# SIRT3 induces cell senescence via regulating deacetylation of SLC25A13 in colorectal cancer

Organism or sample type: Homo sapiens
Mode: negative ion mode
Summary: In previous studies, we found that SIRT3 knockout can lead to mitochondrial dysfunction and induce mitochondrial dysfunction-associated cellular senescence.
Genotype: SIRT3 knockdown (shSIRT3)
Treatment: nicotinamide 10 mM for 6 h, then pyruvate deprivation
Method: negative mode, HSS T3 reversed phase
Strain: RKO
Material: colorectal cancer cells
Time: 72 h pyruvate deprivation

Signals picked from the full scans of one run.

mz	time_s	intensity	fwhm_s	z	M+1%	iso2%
398.6936	52	9.0e5	3	-	-	-
348.7710	52	7.8e5	7	-	-	-
211.9693	52	7.6e5	6	-	-	-
156.8760	52	6.9e5	5	-	-	-
290.8125	52	3.8e5	9	-	-	-
260.9780	53	2.2e6	3	-	-	-
127.0494	53	2.0e6	3	-	-	-
183.0339	53	1.6e6	3	-	-	-
228.0630	53	1.3e6	3	-	-	-
286.8182	53	1.3e6	9	-	-	-
508.7166	53	7.7e5	6	-	-	-
317.9278	53	7.3e5	6	-	-	-
261.1081	53	6.7e5	4	-	-	-
199.9659	53	5.8e5	5	-	-	-
176.0411	54	2.2e6	3	-	-	-
147.0413	54	2.2e6	3	-	-	-
168.0414	54	2.1e6	7	-	-	-
383.9175	54	2.1e6	4	-	-	-
219.9770	54	2.1e6	3	-	-	-
214.0318	54	2.0e6	3	-	-	-
277.0498	54	1.7e6	3	-	-	-
299.9176	54	1.6e6	4	-	-	-
216.8795	54	1.6e6	10	-	-	-
242.0785	54	1.5e6	4	-	-	-
189.0500	54	1.3e6	3	-	-	-
303.0004	54	1.3e6	5	-	-	-
325.9589	54	1.2e6	3	-	-	-
259.9694	54	1.1e6	5	-	-	-
158.8449	54	1.1e6	28	-	-	-
129.0174	54	1.0e6	44	-	-	-
419.8761	54	9.8e5	5	-	-	-
265.0196	54	8.9e5	3	-	-	-
220.0310	54	6.6e5	5	-	-	-
581.8185	54	6.5e5	4	-	-	-
583.8161	54	5.6e5	3	-	-	-
527.9023	54	2.2e6	4	-	-	-
340.0401	54	2.1e6	4	-	-	-
256.0481	54	1.9e6	4	-	-	-
281.9774	54	1.9e6	4	-	-	-
313.0429	54	1.7e6	4	-	-	-
523.8605	54	1.7e6	4	-	-	-
251.9878	54	1.7e6	5	-	-	-
361.9179	54	1.5e6	4	-	-	-
585.8605	54	1.3e6	3	-	-	-
309.9670	54	1.3e6	3	-	-	-
625.8791	54	1.2e6	3	-	-	-
525.8578	54	1.1e6	3	-	-	-
354.0710	54	1.1e6	4	-	-	-
467.8992	54	1.1e6	3	-	-	-
303.9594	54	1.0e6	3	-	-	-
280.0344	54	1.0e6	4	-	-	-
365.0003	54	9.7e5	8	-	-	-
228.8594	54	9.2e5	8	-	-	-
272.0530	54	8.8e5	4	-	-	-
421.8735	54	8.7e5	3	-	-	-
221.9743	54	7.5e5	3	-	-	-
501.8789	54	7.3e5	3	-	-	-
267.0710	54	6.9e5	5	-	-	-
272.9536	54	6.7e5	4	-	-	-
474.7842	54	6.5e5	4	-	-	-
210.9529	54	6.4e5	3	-	-	-
379.9278	54	6.4e5	3	-	-	-
378.9797	55	2.1e6	5	-	-	-
396.8409	55	2.0e6	7	-	-	-
348.8182	55	1.7e6	5	-	-	-
290.8598	55	1.5e6	7	-	-	-
98.9719	55	1.4e6	6	-	-	-
358.0064	55	1.3e6	4	-	-	-
576.8025	55	1.2e6	4	-	-	-
483.9386	55	1.2e6	3	-	-	-
318.9765	55	1.1e6	5	-	-	-
346.0892	55	1.0e6	4	-	-	-
126.9031	55	9.5e5	3	-	-	-
318.8753	55	9.0e5	4	-	-	-
459.9985	55	9.0e5	4	-	-	-
452.7551	55	8.7e5	9	-	-	-
258.0374	55	8.0e5	3	-	-	-
230.8565	55	7.8e5	5	-	-	-
231.9303	55	7.4e5	9	-	-	-
284.9147	55	6.2e5	3	-	-	-
459.8946	55	6.2e5	3	-	-	-
278.8571	55	5.1e5	6	-	-	-
674.7787	55	5.0e5	3	-	-	-
357.9463	55	5.0e5	4	-	-	-
131.0807	55	4.8e5	5	-	-	-
316.9796	56	2.2e6	7	-	-	-
110.9834	56	2.2e6	8	-	-	-
292.9224	56	1.8e6	4	-	-	-
232.9010	56	1.7e6	7	-	-	-
348.9223	56	1.7e6	8	-	-	-
310.8624	56	1.6e6	8	-	-	-
454.7997	56	1.6e6	4	-	-	-
256.8753	56	1.5e6	5	-	-	-
410.9224	56	1.4e6	7	-	-	-
514.8028	56	1.4e6	3	-	-	-
410.8182	56	1.3e6	4	-	-	-
252.8564	56	1.3e6	8	-	-	-
352.8598	56	1.3e6	4	-	-	-
554.8205	56	1.3e6	6	-	-	-
448.7611	56	1.2e6	8	-	-	-
